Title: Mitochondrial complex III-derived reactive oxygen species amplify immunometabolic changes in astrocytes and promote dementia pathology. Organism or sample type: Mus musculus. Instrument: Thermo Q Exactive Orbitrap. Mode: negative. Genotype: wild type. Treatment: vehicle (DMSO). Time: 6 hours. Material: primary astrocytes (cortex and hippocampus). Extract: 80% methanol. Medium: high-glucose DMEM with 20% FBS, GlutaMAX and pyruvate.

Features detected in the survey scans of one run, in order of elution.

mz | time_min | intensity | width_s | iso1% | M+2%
152.996 | 10.53 | 2.2e5 | 31 | - | -
200.951 | 10.53 | 2.2e5 | 27 | - | -
328.484 | 10.53 | 1.9e5 | 9 | - | -
356.982 | 10.53 | 1.7e5 | 15 | - | -
354.985 | 10.53 | 1.6e5 | 6 | - | -
205.005 | 10.53 | 7.8e4 | 13 | - | -
466.123 | 10.53 | 4.5e4 | 8 | - | -
203.020 | 10.55 | 3.2e5 | 13 | - | -
170.045 | 10.55 | 2.3e5 | 11 | - | -
349.077 | 10.55 | 2.2e5 | 11 | - | -
97.041 | 10.55 | 1.8e5 | 13 | - | -
498.989 | 10.55 | 1.7e5 | 7 | - | -
205.017 | 10.55 | 1.7e5 | 9 | - | -
258.975 | 10.55 | 1.6e5 | 21 | - | -
330.019 | 10.55 | 1.5e5 | 12 | - | -
142.038 | 10.55 | 1.4e5 | 8 | - | -
462.989 | 10.55 | 9.7e4 | 19 | - | -
91.967 | 10.55 | 6.3e4 | 19 | - | -
270.109 | 10.55 | 5.0e4 | 5 | - | -
132.868 | 10.57 | 2.8e5 | 34 | - | -
412.072 | 10.57 | 2.8e5 | 9 | - | -
236.928 | 10.57 | 2.8e5 | 32 | - | -
231.098 | 10.57 | 2.2e5 | 9 | - | -
134.865 | 10.57 | 2.1e5 | 22 | - | -
218.940 | 10.57 | 1.6e5 | 22 | - | -
106.923 | 10.57 | 1.4e5 | 16 | - | -
357.981 | 10.57 | 1.3e5 | 12 | - | -
328.022 | 10.59 | 2.8e5 | 13 | - | -
80.975 | 10.59 | 2.3e5 | 29 | - | -
233.934 | 10.59 | 1.9e5 | 20 | - | -
145.078 | 10.59 | 1.7e5 | 13 | - | -
128.896 | 10.59 | 1.6e5 | 18 | - | -
203.008 | 10.59 | 1.5e5 | 18 | - | -
259.920 | 10.59 | 1.4e5 | 19 | - | -
331.479 | 10.59 | 1.3e5 | 5 | - | -
351.074 | 10.59 | 1.2e5 | 9 | - | -
838.001 | 10.59 | 9.6e4 | 19 | - | -
380.999 | 10.59 | 9.2e4 | 12 | - | -
185.981 | 10.59 | 8.5e4 | 16 | - | -
168.043 | 10.61 | 2.9e5 | 13 | - | -
277.050 | 10.61 | 2.6e5 | 15 | - | -
128.887 | 10.61 | 1.5e5 | 6 | - | -
275.935 | 10.61 | 1.5e5 | 18 | - | -
82.972 | 10.61 | 1.1e5 | 19 | - | -
328.962 | 10.61 | 1.0e5 | 7 | - | -
244.976 | 10.61 | 4.6e4 | 12 | - | -
286.880 | 10.63 | 3.1e5 | 27 | - | -
225.915 | 10.63 | 2.5e5 | 8 | - | -
250.945 | 10.63 | 1.2e5 | 20 | - | -
380.905 | 10.63 | 1.2e5 | 24 | - | -
355.984 | 10.63 | 1.2e5 | 14 | - | -
241.921 | 10.63 | 7.1e4 | 7 | - | -
227.913 | 10.65 | 2.5e5 | 9 | - | -
277.931 | 10.65 | 9.4e4 | 26 | - | -
220.938 | 10.65 | 8.6e4 | 24 | - | -
125.001 | 10.65 | 8.0e4 | 24 | - | -
154.947 | 10.65 | 7.7e4 | 19 | - | -
302.928 | 10.65 | 7.3e4 | 12 | - | -
114.002 | 10.67 | 7.1e4 | 28 | - | -
145.082 | 10.67 | 6.3e4 | 7 | - | -
205.931 | 10.67 | 5.7e4 | 8 | - | -
257.979 | 10.67 | 5.4e4 | 7 | - | -
182.825 | 10.69 | 1.0e5 | 7 | - | -
260.917 | 10.69 | 9.2e4 | 18 | - | -
164.012 | 10.69 | 7.9e4 | 13 | - | -
694.664 | 10.69 | 5.9e4 | 11 | - | -
130.929 | 10.69 | 4.0e4 | 8 | - | -
288.877 | 10.71 | 2.1e5 | 28 | - | -
128.887 | 10.71 | 1.5e5 | 15 | - | -
158.939 | 10.71 | 1.3e5 | 26 | - | -
159.905 | 10.71 | 9.4e4 | 17 | - | -
136.863 | 10.71 | 6.6e4 | 15 | - | -
346.891 | 10.73 | 3.7e5 | 19 | 19 | 52
257.924 | 10.73 | 2.0e5 | 28 | - | -
128.888 | 10.73 | 1.2e5 | 12 | - | -
136.881 | 10.73 | 9.8e4 | 19 | - | -
406.902 | 10.73 | 9.5e4 | 18 | - | -
132.881 | 10.73 | 6.3e4 | 12 | - | -
436.889 | 10.73 | 5.4e4 | 8 | - | -
199.970 | 10.73 | 4.8e4 | 11 | - | -
136.877 | 10.75 | 3.9e5 | 14 | - | -
140.872 | 10.75 | 1.3e5 | 15 | - | -
135.884 | 10.75 | 1.1e5 | 21 | - | -
128.899 | 10.75 | 6.9e4 | 8 | - | -
146.866 | 10.75 | 5.8e4 | 8 | - | -
147.049 | 10.75 | 4.6e4 | 11 | - | -
124.051 | 10.75 | 4.3e4 | 9 | - | -
278.937 | 10.76 | 6.9e4 | 18 | - | -
193.890 | 10.76 | 6.2e4 | 8 | - | -
355.918 | 10.76 | 6.1e4 | 18 | - | -
144.870 | 10.76 | 6.0e4 | 7 | - | -
86.025 | 10.76 | 5.9e4 | 5 | - | -
138.031 | 10.76 | 5.8e4 | 15 | - | -
139.999 | 10.76 | 5.1e4 | 7 | - | -
114.019 | 10.78 | 3.8e5 | 39 | - | -
166.029 | 10.78 | 1.8e5 | 12 | - | -
194.886 | 10.78 | 1.7e5 | 13 | - | -
720.060 | 10.78 | 1.6e5 | 13 | - | -
78.959 | 10.78 | 1.5e5 | 17 | - | -
168.832 | 10.78 | 1.5e5 | 20 | - | -
150.034 | 10.78 | 1.0e5 | 14 | - | -
334.912 | 10.78 | 8.0e4 | 20 | - | -
379.909 | 10.78 | 6.5e4 | 9 | - | -
113.036 | 10.80 | 3.9e5 | 14 | - | -
157.908 | 10.80 | 3.4e5 | 21 | - | -
662.101 | 10.80 | 3.3e5 | 13 | 27 | -
253.941 | 10.80 | 2.8e5 | 31 | - | -
217.048 | 10.80 | 2.5e5 | 15 | - | -
633.976 | 10.80 | 1.7e5 | 11 | 30 | 83
154.915 | 10.80 | 1.5e5 | 18 | - | -
356.915 | 10.80 | 1.3e5 | 17 | - | -
153.937 | 10.80 | 1.2e5 | 12 | - | -
235.931 | 10.80 | 1.1e5 | 18 | - | -
216.045 | 10.80 | 1.1e5 | 11 | - | -
132.030 | 10.80 | 8.2e4 | 32 | - | -
302.082 | 10.80 | 5.7e4 | 8 | - | -
174.964 | 10.82 | 4.0e5 | 35 | - | -
166.835 | 10.82 | 3.4e5 | 14 | - | -
143.046 | 10.82 | 3.3e5 | 11 | - | -
95.976 | 10.82 | 3.0e5 | 40 | - | -
756.024 | 10.82 | 2.4e5 | 11 | 43 | 74
154.869 | 10.82 | 2.4e5 | 20 | - | -
246.057 | 10.82 | 2.1e5 | 23 | - | -
300.085 | 10.82 | 1.9e5 | 11 | - | -
108.902 | 10.82 | 1.7e5 | 22 | - | -
140.913 | 10.82 | 1.5e5 | 13 | - | -
207.009 | 10.82 | 1.4e5 | 15 | - | -
315.905 | 10.82 | 1.2e5 | 15 | - | -
411.088 | 10.82 | 1.2e5 | 9 | - | -
273.992 | 10.82 | 9.9e4 | 7 | - | -
169.098 | 10.82 | 9.7e4 | 17 | - | -
165.837 | 10.82 | 9.3e4 | 9 | - | -
255.938 | 10.82 | 7.1e4 | 18 | - | -
215.024 | 10.82 | 6.7e4 | 8 | - | -
311.912 | 10.84 | 3.8e5 | 32 | - | -
104.030 | 10.84 | 3.6e5 | 9 | - | -
152.872 | 10.84 | 3.4e5 | 24 | - | -
169.944 | 10.84 | 3.3e5 | 7 | - | -
311.965 | 10.84 | 2.8e5 | 8 | - | -
135.945 | 10.84 | 2.6e5 | 14 | - | -
119.054 | 10.84 | 2.5e5 | 14 | - | -
316.114 | 10.84 | 2.4e5 | 19 | - | -
271.995 | 10.84 | 2.1e5 | 9 | - | -
156.912 | 10.84 | 2.1e5 | 31 | - | -
190.039 | 10.84 | 2.0e5 | 19 | - | -
152.023 | 10.84 | 1.9e5 | 11 | - | -
142.910 | 10.84 | 1.4e5 | 9 | - | -
318.022 | 10.84 | 1.4e5 | 11 | - | -
155.059 | 10.84 | 1.3e5 | 24 | - | -
298.028 | 10.84 | 1.2e5 | 8 | - | -
389.038 | 10.84 | 1.1e5 | 9 | - | -
347.103 | 10.84 | 9.5e4 | 14 | - | -
137.940 | 10.84 | 9.4e4 | 18 | - | -
127.076 | 10.84 | 8.2e4 | 14 | - | -
395.999 | 10.84 | 8.1e4 | 7 | - | -
215.022 | 10.84 | 8.0e4 | 9 | - | -
335.902 | 10.84 | 7.5e4 | 7 | - | -
348.087 | 10.86 | 2.8e5 | 12 | - | -
336.898 | 10.86 | 2.7e5 | 13 | 20 | -
186.052 | 10.86 | 2.5e5 | 11 | - | -
171.066 | 10.86 | 1.9e5 | 14 | - | -
208.009 | 10.86 | 1.6e5 | 13 | - | -
152.883 | 10.86 | 1.5e5 | 11 | - | -
103.040 | 10.86 | 1.5e5 | 114 | - | -
110.001 | 10.86 | 1.4e5 | 8 | - | -
180.088 | 10.86 | 1.2e5 | 9 | - | -
269.014 | 10.86 | 1.2e5 | 7 | - | -
213.017 | 10.86 | 9.7e4 | 17 | - | -
147.041 | 10.86 | 9.5e4 | 6 | - | -
489.047 | 10.86 | 9.0e4 | 8 | - | -
208.944 | 10.86 | 8.3e4 | 7 | - | -
407.124 | 10.86 | 8.0e4 | 9 | - | -
390.885 | 10.86 | 8.0e4 | 12 | - | -
258.982 | 10.86 | 7.9e4 | 15 | - | -
209.007 | 10.86 | 7.7e4 | 14 | - | -
284.990 | 10.86 | 7.3e4 | 9 | - | -
171.942 | 10.86 | 7.0e4 | 7 | - | -
369.971 | 10.86 | 6.7e4 | 11 | - | -
118.969 | 10.86 | 6.1e4 | 32 | - | -
203.056 | 10.86 | 6.0e4 | 20 | - | -
286.070 | 10.86 | 5.9e4 | 14 | - | -
421.035 | 10.86 | 5.4e4 | 6 | - | -
321.130 | 10.88 | 3.1e5 | 11 | - | -
285.986 | 10.88 | 2.8e5 | 8 | - | -
116.972 | 10.88 | 1.6e5 | 45 | - | -
263.124 | 10.88 | 1.4e5 | 7 | - | -
387.040 | 10.88 | 1.3e5 | 11 | - | -
339.086 | 10.88 | 1.3e5 | 9 | - | -
303.997 | 10.88 | 1.2e5 | 15 | - | -
173.968 | 10.88 | 1.1e5 | 32 | - | -
367.927 | 10.88 | 1.1e5 | 6 | - | -
580.164 | 10.88 | 1.1e5 | 20 | - | -
110.899 | 10.88 | 1.0e5 | 22 | - | -
156.066 | 10.88 | 9.9e4 | 39 | - | -
276.057 | 10.88 | 5.4e4 | 11 | - | -
429.104 | 10.90 | 4.0e5 | 9 | - | -
237.124 | 10.90 | 3.3e5 | 19 | - | -
132.900 | 10.90 | 2.6e5 | 27 | - | -
102.020 | 10.90 | 2.4e5 | 44 | - | -
487.050 | 10.90 | 2.2e5 | 7 | - | -
